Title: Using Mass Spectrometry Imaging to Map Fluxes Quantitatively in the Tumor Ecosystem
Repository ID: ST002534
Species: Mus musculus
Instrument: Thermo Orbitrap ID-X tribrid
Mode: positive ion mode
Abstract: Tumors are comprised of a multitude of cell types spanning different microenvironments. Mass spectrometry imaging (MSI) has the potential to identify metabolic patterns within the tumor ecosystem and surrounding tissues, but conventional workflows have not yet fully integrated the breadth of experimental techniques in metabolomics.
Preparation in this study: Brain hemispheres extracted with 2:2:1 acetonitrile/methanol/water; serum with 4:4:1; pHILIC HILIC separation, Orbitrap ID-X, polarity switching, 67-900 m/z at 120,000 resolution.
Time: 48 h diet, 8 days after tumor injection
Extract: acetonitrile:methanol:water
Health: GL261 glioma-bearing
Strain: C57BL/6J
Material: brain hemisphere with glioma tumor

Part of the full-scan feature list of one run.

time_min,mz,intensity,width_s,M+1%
3.60,120.081,2.2e6,9,8
3.60,120.080,3.5e5,13,9
3.60,304.289,1.2e5,28,35
3.63,166.086,2.4e6,9,8
3.63,204.123,8.8e5,9,-
3.63,103.054,3.8e5,13,6
3.63,166.084,3.5e5,9,-
3.63,118.065,2.6e5,11,5
3.63,171.113,1.2e5,36,-
3.63,103.053,7.0e4,13,-
3.63,91.054,6.9e4,15,-
3.66,304.300,1.4e7,30,21
3.66,76.076,2.5e5,11,-
3.66,173.478,1.0e5,26,-
3.66,212.092,7.6e4,22,-
3.66,76.074,6.4e4,26,-
3.69,304.295,1.5e6,24,24
3.69,173.477,1.1e5,15,-
3.69,76.075,6.9e4,22,-
3.72,114.066,7.6e4,15,-
3.72,157.061,7.6e4,11,-
3.78,112.051,5.7e5,13,3
3.78,127.073,9.2e4,17,-
3.78,112.049,9.1e4,17,-
3.81,92.037,8.3e5,24,4
3.81,118.085,2.4e5,7,-
3.81,79.042,1.9e5,50,-
3.81,144.982,1.4e5,34,-
3.81,616.177,8.9e4,26,36
3.85,104.071,6.2e4,30,-
3.88,118.084,1.5e5,6,-
3.91,118.086,8.8e6,6,11
3.91,118.085,1.4e6,9,-
3.91,262.165,3.3e5,19,14
3.91,132.101,2.4e5,13,-
4.00,118.086,2.8e7,6,4
4.00,204.118,8.0e5,7,24
4.00,85.028,6.1e5,7,2
4.00,204.116,3.6e5,11,-
4.00,204.114,1.1e5,13,-
4.00,85.027,1.0e5,6,11
4.00,119.083,8.3e4,11,-
4.03,137.045,1.9e6,11,-
4.03,119.089,1.6e6,11,2
4.03,137.044,3.3e5,7,-
4.03,119.088,2.7e5,9,9
4.03,205.120,1.5e5,13,-
4.03,235.165,1.4e5,11,-
4.03,204.112,7.2e4,11,-
4.06,118.086,2.7e7,7,0
4.06,204.120,4.4e6,13,10
4.06,86.096,5.4e5,11,4
4.06,86.095,1.1e5,11,-
4.09,204.123,4.2e7,13,10
4.09,137.046,9.0e6,5,6
4.09,132.102,1.3e6,15,6
4.09,85.028,5.5e5,5,-
4.09,173.478,2.4e5,11,-
4.09,145.049,1.6e5,11,-
4.09,538.172,1.4e5,11,17
4.09,270.091,1.1e5,15,-
4.09,144.102,1.1e5,13,-
4.09,138.042,6.6e4,11,-
4.09,102.128,6.1e4,15,-
4.12,119.089,9.5e5,5,3
4.12,132.100,1.8e5,15,-
4.12,162.075,8.3e4,13,-
4.15,138.047,8.5e4,7,-
4.19,269.088,8.7e5,13,-
4.19,537.169,6.1e5,13,-
4.19,291.070,2.5e5,16,11
4.19,559.150,1.3e5,13,22
4.22,138.049,5.0e5,7,-
4.22,162.076,3.1e5,7,6
4.22,86.096,3.0e5,13,-
4.22,81.045,1.3e5,9,-
4.28,132.100,2.6e5,7,-
4.28,152.056,2.0e5,7,7
4.28,92.036,1.8e5,7,-
4.28,212.092,9.2e4,17,-
4.31,132.102,1.0e6,11,6
4.31,86.096,5.9e5,9,-
4.37,92.037,6.1e5,21,-
4.37,79.042,1.5e5,27,5
4.40,150.058,1.1e6,10,5
4.40,248.149,9.8e5,11,11
4.40,138.055,3.3e5,13,6
4.40,150.056,1.5e5,8,8
4.40,144.982,1.5e5,13,-
4.40,268.104,1.2e5,13,9
4.40,104.071,7.0e4,21,-
4.40,146.980,6.4e4,8,-
4.40,102.128,6.4e4,17,-
4.43,92.036,1.6e5,8,-
4.47,150.058,1.9e6,8,5
4.47,133.032,6.7e5,10,4
4.47,104.053,2.6e5,11,1
4.47,104.052,7.9e4,8,4
4.47,138.054,6.7e4,17,-
4.50,133.030,1.6e5,10,17
4.50,104.052,7.6e4,11,4
4.56,205.095,8.2e4,17,-
4.59,171.113,1.1e5,30,7
4.63,92.037,6.0e5,8,-
4.63,104.071,2.5e5,10,4
4.63,146.980,1.0e5,15,4
4.63,127.073,9.2e4,25,3
4.66,112.051,2.2e6,13,3
4.66,188.070,8.6e5,8,11
4.66,244.093,5.4e5,13,9
4.66,487.178,4.4e5,12,19
4.66,112.049,4.0e5,15,3
4.66,81.045,1.4e5,67,-
4.66,266.075,1.0e5,12,10
4.66,146.060,8.0e4,13,-
4.66,118.065,6.9e4,13,6
4.66,102.128,6.9e4,17,-
4.69,188.071,7.8e5,13,12
4.69,205.097,3.8e5,11,9
4.69,244.089,6.5e4,11,9
4.72,188.068,1.3e5,15,8
4.75,92.037,5.4e5,12,5
4.79,144.982,2.9e5,25,4
4.79,118.086,1.8e5,8,-
4.79,79.042,1.4e5,10,-
4.79,171.113,1.3e5,27,8
4.79,130.086,7.9e4,10,10
4.79,102.128,7.6e4,13,-
4.82,72.080,2.0e5,13,-
4.82,91.029,1.1e5,40,5
4.88,212.092,1.1e5,19,9
4.88,166.072,7.7e4,10,-
4.91,118.086,1.8e6,8,5
4.91,84.081,1.1e5,8,4
4.91,102.128,7.1e4,13,-
4.98,72.081,3.6e5,10,10
4.98,92.036,1.4e5,11,-
4.98,160.097,9.7e4,11,6
5.01,70.065,9.9e5,9,8
5.01,70.064,2.4e5,8,5
5.01,79.042,1.4e5,17,-
5.07,116.071,1.2e7,13,0
5.07,70.065,1.7e6,6,4
5.07,117.074,7.5e5,9,6
5.07,231.134,6.1e4,9,10
5.10,116.070,2.9e6,13,16
5.10,117.073,1.6e5,8,-
5.14,152.056,2.0e5,6,-
5.14,247.058,1.2e5,11,8
5.23,152.057,5.5e5,9,4
5.23,276.144,2.6e5,11,10
5.23,284.099,2.1e5,9,11
5.23,171.113,1.2e5,21,8
5.23,146.081,8.5e4,9,-
5.23,102.128,8.4e4,21,-
5.23,121.966,6.3e4,53,-
5.23,306.081,6.3e4,9,-
5.26,92.037,5.9e5,24,4
5.26,170.092,4.0e5,8,6
5.26,152.055,6.8e4,6,-
5.29,162.108,7.3e5,13,-
5.29,262.129,8.2e4,11,-
5.33,160.133,6.2e5,6,-
5.33,163.113,5.0e5,7,9
5.33,189.123,1.1e5,9,-
5.33,119.049,8.9e4,7,-
5.36,102.091,2.6e5,11,-
5.36,182.078,2.4e5,13,-
5.36,103.039,2.4e5,11,-
5.36,162.105,1.8e5,9,-
5.36,183.084,1.3e5,9,-
5.36,123.044,1.3e5,9,17
5.36,162.102,1.0e5,7,-
5.36,95.049,7.3e4,9,-
5.36,162.100,6.9e4,9,-
5.39,162.112,6.9e7,9,8
5.39,162.110,1.2e7,9,8
5.39,163.110,1.9e5,11,-
5.39,136.074,1.0e5,11,-
5.39,173.479,9.1e4,11,-
5.39,91.053,9.0e4,13,-
5.39,165.052,7.6e4,19,-
5.42,182.081,2.5e6,13,7
5.42,146.117,2.4e6,7,8
5.42,165.055,6.5e5,9,-
5.42,136.076,5.9e5,15,9
5.42,144.982,4.9e5,17,-
5.42,91.054,4.2e5,15,7
5.42,182.079,3.7e5,15,-
5.42,146.116,3.6e5,6,5
5.42,162.107,3.5e5,11,-
5.42,119.049,2.3e5,9,11
5.42,118.065,1.4e5,13,8
5.42,147.044,1.4e5,15,-
5.42,95.049,9.5e4,7,-
5.45,349.118,2.6e5,15,14
5.45,173.477,1.2e5,17,-
5.45,122.096,1.0e5,88,-
5.45,102.128,8.7e4,7,-
5.45,491.187,8.3e4,9,-
